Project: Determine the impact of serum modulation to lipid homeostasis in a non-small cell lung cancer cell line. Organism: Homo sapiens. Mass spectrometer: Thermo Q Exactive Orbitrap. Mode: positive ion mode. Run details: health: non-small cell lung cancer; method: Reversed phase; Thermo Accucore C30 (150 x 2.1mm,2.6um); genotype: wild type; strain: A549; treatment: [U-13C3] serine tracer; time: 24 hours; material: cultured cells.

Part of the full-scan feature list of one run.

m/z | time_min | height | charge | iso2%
1162.354 | 18.51 | 5.4e5 | - | -
202.257 | 18.51 | 4.2e5 | - | -
555.574 | 18.51 | 1.2e5 | - | -
248.058 | 18.51 | 1.1e5 | - | -
797.590 | 18.52 | 6.6e5 | 2 | -
492.440 | 18.52 | 6.0e5 | - | -
651.532 | 18.52 | 4.1e5 | - | -
1188.367 | 18.52 | 3.9e5 | 2 | -
713.527 | 18.52 | 3.2e5 | - | -
823.600 | 18.52 | 2.2e5 | - | -
201.608 | 18.52 | 1.2e5 | - | -
757.556 | 18.53 | 6.0e5 | - | -
556.404 | 18.53 | 3.6e5 | - | -
851.556 | 18.53 | 3.1e5 | - | -
652.535 | 18.53 | 2.9e5 | - | -
593.559 | 18.53 | 2.8e5 | - | -
844.535 | 18.53 | 1.9e5 | - | -
201.606 | 18.53 | 1.8e5 | - | -
470.259 | 18.53 | 1.3e5 | - | -
760.026 | 18.53 | 1.2e5 | - | -
883.610 | 18.54 | 6.9e5 | - | -
665.460 | 18.54 | 4.7e5 | - | -
1225.338 | 18.54 | 4.1e5 | - | -
783.635 | 18.54 | 4.0e5 | - | -
800.545 | 18.54 | 3.8e5 | - | -
338.217 | 18.54 | 2.2e5 | - | -
698.359 | 18.54 | 1.7e5 | - | -
336.310 | 18.54 | 1.5e5 | - | -
367.268 | 18.54 | 1.2e5 | - | -
798.253 | 18.55 | 6.1e5 | 1 | -
1189.878 | 18.55 | 2.9e5 | - | -
876.568 | 18.55 | 2.5e5 | - | -
806.567 | 18.55 | 2.4e5 | - | -
372.318 | 18.55 | 1.8e5 | - | -
582.509 | 18.55 | 1.4e5 | - | -
612.162 | 18.55 | 1.2e5 | - | -
287.200 | 18.55 | 1.1e5 | - | -
805.357 | 18.56 | 7.0e5 | 1 | -
605.550 | 18.56 | 4.3e5 | - | -
865.579 | 18.56 | 2.1e5 | - | -
508.019 | 18.56 | 1.9e5 | - | -
388.393 | 18.56 | 1.3e5 | - | -
624.235 | 18.57 | 5.2e5 | - | -
1097.635 | 18.57 | 2.5e5 | 1 | -
250.085 | 18.57 | 2.0e5 | - | -
551.502 | 18.57 | 2.0e5 | - | -
690.544 | 18.57 | 1.9e5 | - | -
784.641 | 18.57 | 1.6e5 | - | -
1146.325 | 18.57 | 1.3e5 | - | -
254.160 | 18.57 | 1.1e5 | - | -
357.066 | 18.57 | 1.0e5 | - | -
607.390 | 18.58 | 2.2e5 | - | -
552.272 | 18.58 | 1.6e5 | - | -
843.582 | 18.58 | 1.6e5 | - | -
630.330 | 18.58 | 1.5e5 | - | -
723.509 | 18.58 | 1.4e5 | - | -
694.529 | 18.59 | 6.1e5 | 1 | -
625.236 | 18.59 | 3.6e5 | - | -
493.443 | 18.59 | 2.0e5 | - | -
411.361 | 18.59 | 1.9e5 | - | -
572.487 | 18.59 | 9.0e4 | - | -
802.571 | 18.60 | 3.3e5 | - | -
884.611 | 18.60 | 2.9e5 | - | -
723.554 | 18.60 | 2.9e5 | - | -
797.082 | 18.60 | 2.8e5 | - | -
728.602 | 18.60 | 2.0e5 | - | -
564.534 | 18.60 | 1.7e5 | - | -
626.231 | 18.60 | 1.4e5 | - | -
322.174 | 18.60 | 1.1e5 | - | -
615.449 | 18.60 | 1.1e5 | - | -
781.591 | 18.60 | 4.4e5 | - | -
800.546 | 18.60 | 2.4e5 | - | -
765.536 | 18.60 | 1.1e5 | - | -
757.621 | 18.61 | 6.0e5 | 1 | -
757.592 | 18.61 | 4.1e5 | - | -
609.524 | 18.61 | 2.2e5 | - | -
620.565 | 18.61 | 2.1e5 | - | -
920.620 | 18.61 | 2.1e5 | - | -
519.138 | 18.61 | 1.1e5 | - | -
756.495 | 18.61 | 1.1e5 | - | -
772.523 | 18.62 | 7.2e5 | 1 | -
753.552 | 18.62 | 7.2e5 | - | -
605.539 | 18.62 | 4.2e5 | - | -
788.515 | 18.62 | 3.2e5 | - | -
761.218 | 18.62 | 3.1e5 | - | -
848.556 | 18.62 | 2.8e5 | - | -
861.668 | 18.63 | 2.5e5 | - | -
908.620 | 18.63 | 2.3e5 | - | -
780.554 | 18.63 | 2.2e5 | 1 | -
803.574 | 18.63 | 1.9e5 | - | -
658.540 | 18.63 | 1.3e5 | - | -
972.248 | 18.63 | 1.2e5 | - | -
694.329 | 18.63 | 9.9e4 | - | -
839.625 | 18.64 | 6.1e5 | - | -
846.635 | 18.64 | 3.4e5 | - | -
862.669 | 18.64 | 2.7e5 | 1 | -
908.236 | 18.64 | 1.6e5 | - | -
777.233 | 18.64 | 1.3e5 | - | -
858.598 | 18.65 | 4.9e5 | 1 | -
748.528 | 18.65 | 4.4e5 | 1 | -
782.508 | 18.65 | 2.3e5 | - | -
1147.325 | 18.65 | 2.3e5 | - | -
610.527 | 18.65 | 1.7e5 | - | -
789.520 | 18.65 | 1.6e5 | - | -
913.649 | 18.65 | 1.5e5 | - | -
910.629 | 18.65 | 1.4e5 | - | -
804.491 | 18.65 | 1.3e5 | - | -
822.624 | 18.66 | 2.7e5 | - | -
600.467 | 18.66 | 1.3e5 | - | -
723.509 | 18.67 | 1.4e5 | - | -
704.521 | 18.67 | 1.2e5 | - | -
721.582 | 18.67 | 1.0e5 | - | -
716.200 | 18.67 | 1.0e5 | - | -
696.650 | 18.70 | 6.7e5 | - | -
666.638 | 18.70 | 2.8e5 | 1 | -
816.626 | 18.70 | 2.0e5 | - | -
552.272 | 18.70 | 1.7e5 | - | -
556.441 | 18.70 | 1.5e5 | - | -
956.845 | 18.70 | 1.3e5 | - | -
604.347 | 18.70 | 1.2e5 | - | -
606.554 | 18.71 | 4.3e5 | - | -
744.206 | 18.71 | 3.4e5 | - | -
806.508 | 18.71 | 3.0e5 | 1 | -
741.555 | 18.71 | 2.8e5 | - | -
341.304 | 18.71 | 1.9e5 | - | -
773.613 | 18.71 | 1.9e5 | - | -
570.508 | 18.71 | 1.5e5 | - | -
690.543 | 18.71 | 1.4e5 | - | -
746.203 | 18.71 | 1.3e5 | - | -
764.559 | 18.72 | 5.7e5 | 1 | -
542.389 | 18.72 | 1.1e5 | - | -
497.258 | 18.72 | 8.4e4 | - | -
812.517 | 18.73 | 4.8e5 | 1 | 75
653.549 | 18.73 | 1.8e5 | - | -
848.631 | 18.73 | 1.6e5 | - | -
697.654 | 18.74 | 3.1e5 | - | -
745.207 | 18.74 | 2.7e5 | - | -
784.641 | 18.74 | 1.4e5 | - | -
542.541 | 18.75 | 6.4e5 | 1 | -
707.541 | 18.75 | 3.2e5 | - | -
791.590 | 18.75 | 1.9e5 | - | -
704.576 | 18.75 | 1.9e5 | - | -
336.310 | 18.75 | 1.6e5 | - | -
597.524 | 18.75 | 1.3e5 | - | -
1024.698 | 18.75 | 1.2e5 | - | -
651.144 | 18.75 | 1.1e5 | - | -
540.534 | 18.76 | 5.7e5 | 1 | -
828.641 | 18.76 | 5.1e5 | - | -
1040.334 | 18.76 | 2.1e5 | 1 | -
850.249 | 18.76 | 1.8e5 | - | -
846.597 | 18.76 | 1.6e5 | - | -
704.210 | 18.76 | 1.6e5 | - | -
512.416 | 18.76 | 1.6e5 | - | -
809.622 | 18.76 | 1.6e5 | - | -
538.145 | 18.76 | 1.4e5 | - | -
1100.273 | 18.76 | 1.1e5 | - | -
493.472 | 18.76 | 1.0e5 | - | -
851.629 | 18.77 | 4.9e5 | - | -
815.550 | 18.77 | 4.8e5 | 1 | -
798.092 | 18.77 | 1.6e5 | - | -
399.250 | 18.77 | 1.1e5 | - | -
804.588 | 18.77 | 1.1e5 | - | -
712.607 | 18.78 | 1.9e5 | - | -
241.101 | 18.78 | 1.1e5 | - | -
491.457 | 18.78 | 1.1e5 | - | -
521.503 | 18.79 | 7.4e5 | 1 | -
784.614 | 18.79 | 1.6e5 | - | -
596.524 | 18.79 | 1.5e5 | - | -
481.157 | 18.79 | 1.1e5 | - | -
454.337 | 18.79 | 1.9e5 | - | -
574.533 | 18.79 | 1.6e5 | - | -
796.075 | 18.79 | 1.1e5 | - | -
288.257 | 18.80 | 3.1e5 | - | -
596.469 | 18.80 | 2.7e5 | - | -
755.606 | 18.80 | 1.5e5 | - | -
708.545 | 18.80 | 1.1e5 | - | -
332.320 | 18.81 | 6.0e5 | - | -
852.631 | 18.81 | 2.2e5 | - | -
778.613 | 18.81 | 1.5e5 | - | -
844.621 | 18.81 | 1.4e5 | - | -
516.291 | 18.81 | 1.0e5 | - | -
1056.274 | 18.82 | 3.1e5 | 1 | 79
805.358 | 18.82 | 1.1e5 | - | -
837.533 | 18.82 | 1.0e5 | - | -
591.534 | 18.82 | 9.7e4 | - | -
1072.307 | 18.82 | 9.6e4 | - | -
615.450 | 18.82 | 9.6e4 | - | -
788.515 | 18.84 | 2.1e5 | 1 | -
876.647 | 18.84 | 1.5e5 | 1 | -
559.517 | 18.84 | 1.5e5 | - | -
282.279 | 18.84 | 1.0e5 | - | -
223.096 | 18.84 | 1.0e5 | - | -
425.310 | 18.84 | 9.9e4 | - | -
318.191 | 18.84 | 9.5e4 | - | -
755.568 | 18.85 | 3.3e5 | - | -
686.556 | 18.85 | 2.6e5 | 1 | -
373.097 | 18.85 | 1.4e5 | - | -
867.544 | 18.85 | 1.2e5 | - | -
590.228 | 18.85 | 1.2e5 | - | -
691.512 | 18.85 | 8.7e4 | - | -
808.618 | 18.86 | 3.2e5 | - | -
848.613 | 18.86 | 3.0e5 | 1 | -
1036.261 | 18.86 | 1.2e5 | - | -
716.200 | 18.86 | 1.1e5 | - | -
326.128 | 18.86 | 1.0e5 | - | -
250.038 | 18.86 | 9.7e4 | - | -
778.231 | 18.87 | 1.0e5 | - | -
478.481 | 18.87 | 1.0e5 | - | -
1146.327 | 18.87 | 9.5e4 | - | -
535.483 | 18.87 | 8.5e4 | - | -
748.527 | 18.88 | 6.4e5 | 1 | -
729.552 | 18.88 | 2.7e5 | - | -
611.538 | 18.88 | 1.5e5 | - | -
840.588 | 18.88 | 1.4e5 | - | -
641.513 | 18.88 | 1.4e5 | - | -
248.058 | 18.88 | 1.2e5 | - | -
585.523 | 18.89 | 2.1e5 | - | -
771.638 | 18.89 | 1.9e5 | - | -
372.318 | 18.89 | 1.2e5 | - | -
608.524 | 18.89 | 1.2e5 | - | -
322.185 | 18.89 | 1.1e5 | - | -
287.079 | 18.89 | 1.1e5 | - | -
424.363 | 18.89 | 8.9e4 | - | -
493.472 | 18.89 | 8.7e4 | - | -
865.643 | 18.90 | 1.1e5 | - | -
1356.328 | 18.90 | 1.0e5 | - | -
645.273 | 18.90 | 9.6e4 | - | -
663.495 | 18.91 | 5.8e5 | 1 | -
708.510 | 18.91 | 1.6e5 | - | -
770.507 | 18.91 | 1.4e5 | - | -
884.612 | 18.91 | 1.3e5 | - | -
563.551 | 18.91 | 1.3e5 | - | -
763.415 | 18.91 | 1.1e5 | - | -
604.348 | 18.91 | 1.0e5 | - | -
804.489 | 18.91 | 8.6e4 | - | -
784.572 | 18.92 | 3.2e5 | - | -
540.534 | 18.92 | 2.6e5 | - | -
746.626 | 18.92 | 1.8e5 | - | -
679.469 | 18.92 | 1.5e5 | - | -
796.522 | 18.92 | 1.3e5 | - | -
802.575 | 18.92 | 1.2e5 | - | -
240.232 | 18.92 | 1.1e5 | - | -
310.143 | 18.92 | 1.1e5 | - | -
553.368 | 18.93 | 3.0e5 | - | -
560.470 | 18.93 | 2.4e5 | - | -
1263.828 | 18.93 | 1.4e5 | - | -
1280.854 | 18.93 | 1.4e5 | - | -
1282.861 | 18.93 | 1.4e5 | - | -
350.326 | 18.93 | 1.3e5 | - | -
512.379 | 18.93 | 9.4e4 | - | -
820.521 | 18.94 | 2.2e5 | 1 | -
1265.835 | 18.94 | 1.7e5 | - | -
636.543 | 18.94 | 1.5e5 | - | -
835.666 | 18.94 | 1.2e5 | - | -
924.268 | 18.94 | 1.2e5 | - | -
227.022 | 18.94 | 1.0e5 | - | -
465.215 | 18.94 | 9.4e4 | - | -
689.512 | 18.95 | 2.7e5 | 1 | -
322.077 | 18.95 | 2.2e5 | - | -
415.036 | 18.95 | 1.4e5 | - | -
269.189 | 18.95 | 1.1e5 | - | -
541.537 | 18.95 | 1.1e5 | - | -
721.582 | 18.96 | 6.0e5 | - | -
503.107 | 18.96 | 3.5e5 | - | -
725.162 | 18.96 | 1.9e5 | - | -
850.572 | 18.96 | 1.5e5 | - | -
819.585 | 18.96 | 1.5e5 | - | -
685.435 | 18.96 | 1.4e5 | - | -
741.196 | 18.96 | 1.3e5 | - | -
722.703 | 18.96 | 1.3e5 | - | -
401.075 | 18.96 | 1.2e5 | - | -
496.275 | 18.96 | 1.1e5 | - | -
588.316 | 18.96 | 1.1e5 | - | -
705.485 | 18.96 | 1.0e5 | - | -
275.257 | 18.96 | 8.9e4 | - | -
934.637 | 18.97 | 2.1e5 | 1 | -
726.163 | 18.97 | 1.5e5 | - | -
786.251 | 18.97 | 1.4e5 | - | -
848.630 | 18.97 | 1.1e5 | - | -
860.614 | 18.98 | 5.3e5 | 1 | -
850.631 | 18.98 | 4.2e5 | - | -
635.539 | 18.98 | 2.7e5 | - | -
359.028 | 18.98 | 1.6e5 | - | -
743.194 | 18.98 | 1.3e5 | - | -
287.200 | 18.98 | 1.2e5 | - | -
484.348 | 18.98 | 1.1e5 | - | -
322.174 | 18.98 | 1.1e5 | - | -
360.362 | 18.98 | 9.7e4 | - | -
854.541 | 18.98 | 9.5e4 | - | -
1148.324 | 18.98 | 9.2e4 | - | -
773.614 | 18.99 | 4.4e5 | - | -
754.575 | 18.99 | 4.3e5 | - | -
820.585 | 18.99 | 3.8e5 | 1 | -
852.249 | 18.99 | 1.2e5 | - | -
742.196 | 18.99 | 1.1e5 | - | -
235.118 | 18.99 | 1.1e5 | - | -
851.576 | 18.99 | 1.1e5 | - | -
588.353 | 18.99 | 1.0e5 | - | -
343.105 | 18.99 | 1.0e5 | - | -
692.691 | 18.99 | 2.3e5 | 1 | -
369.351 | 18.99 | 1.4e5 | - | -
996.307 | 18.99 | 1.4e5 | 1 | -
708.544 | 18.99 | 1.4e5 | - | -
799.631 | 18.99 | 1.2e5 | - | -
355.368 | 18.99 | 1.2e5 | - | -
846.600 | 18.99 | 1.0e5 | - | -
283.121 | 18.99 | 9.0e4 | - | -
797.652 | 19.00 | 4.7e5 | 1 | 25
780.552 | 19.00 | 2.3e5 | 1 | 72
512.379 | 19.00 | 1.1e5 | - | -
804.589 | 19.00 | 1.0e5 | - | -
334.185 | 19.00 | 8.8e4 | - | -
596.565 | 19.01 | 3.2e5 | 1 | -
360.323 | 19.01 | 1.5e5 | - | -
617.550 | 19.01 | 1.3e5 | - | -
504.107 | 19.01 | 8.9e4 | - | -
424.363 | 19.01 | 8.6e4 | - | -
792.550 | 19.02 | 2.9e5 | - | -
842.602 | 19.02 | 1.5e5 | - | -
754.535 | 19.03 | 3.9e5 | 1 | 35
652.659 | 19.03 | 3.5e5 | 1 | -
290.159 | 19.03 | 1.2e5 | - | -
698.510 | 19.03 | 1.1e5 | - | -
760.464 | 19.03 | 1.0e5 | - | -
333.299 | 19.03 | 9.1e4 | - | -
635.632 | 19.03 | 8.9e4 | - | -
920.352 | 19.04 | 5.3e5 | 1 | -
905.353 | 19.04 | 3.6e5 | 1 | -
591.534 | 19.04 | 3.4e5 | 1 | -
898.249 | 19.04 | 2.8e5 | 1 | -
915.666 | 19.04 | 1.5e5 | - | -
419.315 | 19.04 | 1.3e5 | - | -
791.591 | 19.04 | 1.3e5 | - | -
319.284 | 19.04 | 1.1e5 | - | -
394.197 | 19.05 | 1.1e5 | - | -
752.639 | 19.05 | 1.1e5 | - | -
499.472 | 19.05 | 1.1e5 | - | -
1237.813 | 19.05 | 9.5e4 | - | -
740.501 | 19.06 | 2.3e5 | - | -
1197.629 | 19.06 | 1.9e5 | 1 | -
364.260 | 19.06 | 1.9e5 | - | -
462.297 | 19.06 | 1.8e5 | - | -
481.156 | 19.06 | 1.1e5 | - | -
322.185 | 19.06 | 1.0e5 | - | -
816.588 | 19.07 | 4.3e5 | 1 | -
780.211 | 19.07 | 1.6e5 | - | -
1036.262 | 19.07 | 1.3e5 | - | -
716.199 | 19.07 | 1.2e5 | - | -
565.538 | 19.07 | 1.1e5 | - | -
533.540 | 19.07 | 9.8e4 | - | -
827.663 | 19.08 | 3.2e5 | 1 | -
629.550 | 19.08 | 2.5e5 | - | -
700.572 | 19.08 | 2.3e5 | - | -
888.442 | 19.08 | 1.3e5 | - | -
588.543 | 19.08 | 1.2e5 | - | -
322.175 | 19.08 | 1.0e5 | - | -
397.237 | 19.08 | 9.7e4 | - | -
603.607 | 19.08 | 9.5e4 | - | -
622.649 | 19.09 | 4.6e5 | 1 | -
477.477 | 19.09 | 3.1e5 | 1 | -
605.622 | 19.09 | 2.0e5 | 1 | -
254.161 | 19.09 | 1.5e5 | - | -
310.143 | 19.09 | 1.2e5 | - | -
372.318 | 19.09 | 1.2e5 | - | -
470.259 | 19.09 | 1.0e5 | - | -
550.539 | 19.09 | 9.7e4 | - | -
287.079 | 19.09 | 9.6e4 | - | -
579.438 | 19.10 | 2.4e5 | - | -
914.662 | 19.10 | 2.0e5 | - | -
664.527 | 19.10 | 1.6e5 | - | -
847.640 | 19.10 | 1.5e5 | - | -
772.522 | 19.10 | 1.5e5 | - | -
209.081 | 19.10 | 1.1e5 | - | -
223.096 | 19.10 | 1.1e5 | - | -
554.533 | 19.10 | 8.9e4 | - | -
285.242 | 19.11 | 6.0e5 | 1 | -
764.575 | 19.11 | 1.1e5 | - | -
587.540 | 19.12 | 2.7e5 | - | -
828.638 | 19.12 | 2.7e5 | - | -
299.200 | 19.12 | 1.6e5 | - | -
848.629 | 19.12 | 1.4e5 | - | -
684.577 | 19.12 | 1.3e5 | - | -
541.482 | 19.12 | 1.0e5 | - | -
698.255 | 19.13 | 6.8e5 | 1 | 45
891.338 | 19.13 | 2.5e5 | - | -
874.310 | 19.13 | 2.1e5 | - | -
714.588 | 19.13 | 1.7e5 | - | -
406.138 | 19.13 | 1.3e5 | - | -
1100.274 | 19.13 | 1.0e5 | - | -
484.282 | 19.14 | 1.5e5 | - | -
1309.061 | 19.14 | 1.1e5 | - | -
810.635 | 19.15 | 1.4e5 | - | -
322.185 | 19.15 | 1.0e5 | - | -
981.278 | 19.15 | 9.4e4 | - | -
634.540 | 19.16 | 6.4e5 | 1 | -
339.289 | 19.16 | 6.0e5 | 1 | -
605.454 | 19.16 | 4.0e5 | 1 | -
790.514 | 19.16 | 3.2e5 | 1 | -
361.273 | 19.16 | 2.0e5 | - | -
1115.353 | 19.16 | 1.7e5 | 1 | -
